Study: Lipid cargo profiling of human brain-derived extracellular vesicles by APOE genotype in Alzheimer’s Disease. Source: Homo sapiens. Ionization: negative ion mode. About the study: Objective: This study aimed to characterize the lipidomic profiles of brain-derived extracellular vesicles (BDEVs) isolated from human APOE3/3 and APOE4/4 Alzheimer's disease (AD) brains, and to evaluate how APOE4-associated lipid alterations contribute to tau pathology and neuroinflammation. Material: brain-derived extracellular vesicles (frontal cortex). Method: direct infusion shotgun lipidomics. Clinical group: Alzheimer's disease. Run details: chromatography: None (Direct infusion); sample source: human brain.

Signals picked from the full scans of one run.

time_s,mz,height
11,798.565,5.0e4
11,797.519,4.5e4
12,943.806,4.4e4
13,749.998,4.4e4
13,654.364,4.3e4
14,688.268,6.2e4
14,631.510,4.9e4
15,750.505,4.3e4
16,795.520,4.3e4
16,888.567,1.2e5
16,828.541,4.9e4
16,716.300,4.4e4
18,861.664,5.4e4
18,752.562,5.4e4
18,754.577,4.3e4
19,770.366,4.8e4
20,808.529,8.7e4
20,825.310,4.6e4
20,653.494,6.0e4
20,699.292,5.2e4
20,736.407,4.4e4
21,681.505,7.2e4
21,743.489,5.1e4
22,686.272,1.5e5
22,630.209,1.3e5
22,807.504,4.3e4
22,857.542,4.3e4
22,729.228,5.8e4
25,742.335,7.2e4
25,632.205,4.2e4
25,698.288,1.3e5
25,714.303,1.1e5
25,559.143,6.0e4
25,623.355,5.2e4
25,703.508,5.1e4
25,797.519,4.8e4
25,559.288,4.4e4
25,565.335,4.4e4
25,858.626,4.3e4
25,873.681,4.3e4
26,743.489,4.5e4
26,813.586,4.2e4
26,581.296,4.4e4
27,645.437,4.5e4
27,697.612,4.3e4
28,661.432,5.7e4
30,725.478,4.7e4
31,780.571,4.5e4
31,654.307,4.4e4
31,850.640,4.2e4
31,594.380,5.1e4
31,973.438,4.7e4
31,715.307,4.2e4
32,810.495,4.6e4
33,658.370,4.2e4
35,658.240,1.4e5
35,630.497,1.2e5
35,973.787,8.4e4
35,699.982,5.4e4
35,950.536,5.4e4
35,654.365,5.0e4
35,830.556,5.0e4
35,838.526,4.4e4
35,574.146,4.3e4
35,749.998,4.2e4
35,751.530,6.0e4
35,828.506,5.8e4
35,779.545,5.5e4
35,828.541,5.0e4
35,894.549,4.7e4
35,741.507,4.5e4
37,848.655,6.4e4
37,781.539,4.5e4
38,886.511,4.2e4
40,828.579,4.6e4
41,671.467,4.6e4
42,797.568,7.0e4
42,617.405,6.0e4
42,807.554,5.7e4
42,746.515,5.7e4
42,752.562,4.7e4
42,696.375,4.6e4
42,661.432,4.6e4
42,661.549,4.5e4
42,745.524,4.3e4
42,935.548,4.3e4
42,703.508,4.2e4
42,867.524,5.7e4
42,559.288,5.3e4
42,589.499,4.2e4
43,818.550,5.3e4
43,660.556,4.5e4
43,783.539,4.2e4
43,733.491,5.2e4
43,828.541,5.1e4
43,874.585,5.0e4
44,700.487,4.9e4
44,699.480,4.8e4
44,950.572,4.4e4
44,842.551,4.3e4
47,851.529,4.5e4
47,715.005,4.4e4
48,915.646,5.4e4
48,751.006,4.7e4
48,749.998,4.5e4
48,589.499,4.5e4
49,685.611,7.7e4
49,729.565,4.4e4
50,651.478,9.8e4
50,631.510,4.7e4
50,889.582,4.2e4
51,676.384,5.2e4
51,858.626,4.7e4
52,703.508,4.8e4
52,756.557,4.7e4
53,765.529,4.9e4
54,790.539,1.4e5
54,742.501,5.5e4
54,950.535,4.6e4
54,780.571,4.3e4
54,758.498,4.3e4
55,636.390,4.3e4
56,947.516,4.4e4
56,973.841,5.1e4
57,671.467,4.9e4
57,823.568,4.7e4
58,572.483,3.0e5
58,832.516,6.4e4
58,656.512,6.0e4
58,922.660,5.4e4
58,745.524,5.3e4
58,783.539,4.9e4
58,733.490,4.3e4
58,657.580,6.9e4
58,763.513,5.0e4
59,749.998,5.9e4
59,594.381,5.3e4
59,560.300,5.1e4
59,763.527,4.7e4
59,578.348,4.7e4
59,881.502,4.6e4
60,940.832,5.9e4
60,797.535,5.4e4
60,851.529,4.8e4
60,801.513,4.5e4
60,806.550,1.3e5
60,658.528,9.2e4
60,849.664,7.6e4
60,850.639,7.1e4
60,805.524,5.7e4
60,686.606,5.5e4
60,805.544,5.3e4
60,622.361,4.9e4
60,709.443,4.7e4
60,813.586,4.7e4
60,842.629,4.6e4
60,930.637,4.6e4
60,896.494,4.2e4
61,654.561,7.9e4
61,703.508,6.4e4
61,915.645,6.2e4
61,654.364,4.9e4
61,858.552,4.9e4
61,664.349,4.4e4
61,856.500,5.5e4
61,725.478,5.1e4
61,947.517,4.3e4
62,863.641,6.5e4
62,826.564,7.3e4
62,678.400,5.3e4
63,790.539,1.1e5
63,648.354,5.3e4
63,828.579,5.1e4
63,608.358,4.4e4
64,700.487,4.7e4
65,603.514,3.0e5
65,680.577,1.3e5
65,873.681,5.8e4
65,631.510,4.9e4
65,798.566,4.2e4
65,632.493,4.2e4
65,729.529,4.1e4
65,808.529,6.3e4
65,842.552,4.5e4
66,843.522,4.6e4
66,678.364,4.4e4
66,901.629,4.2e4
66,783.539,4.5e4
66,678.437,4.4e4
67,692.380,4.4e4
67,838.526,5.7e4
67,858.626,4.5e4
68,599.502,2.2e5
68,630.542,1.8e5
68,626.530,7.0e4
68,659.521,6.2e4
68,697.612,5.9e4
68,848.655,5.6e4
68,751.006,5.3e4
68,636.389,5.2e4
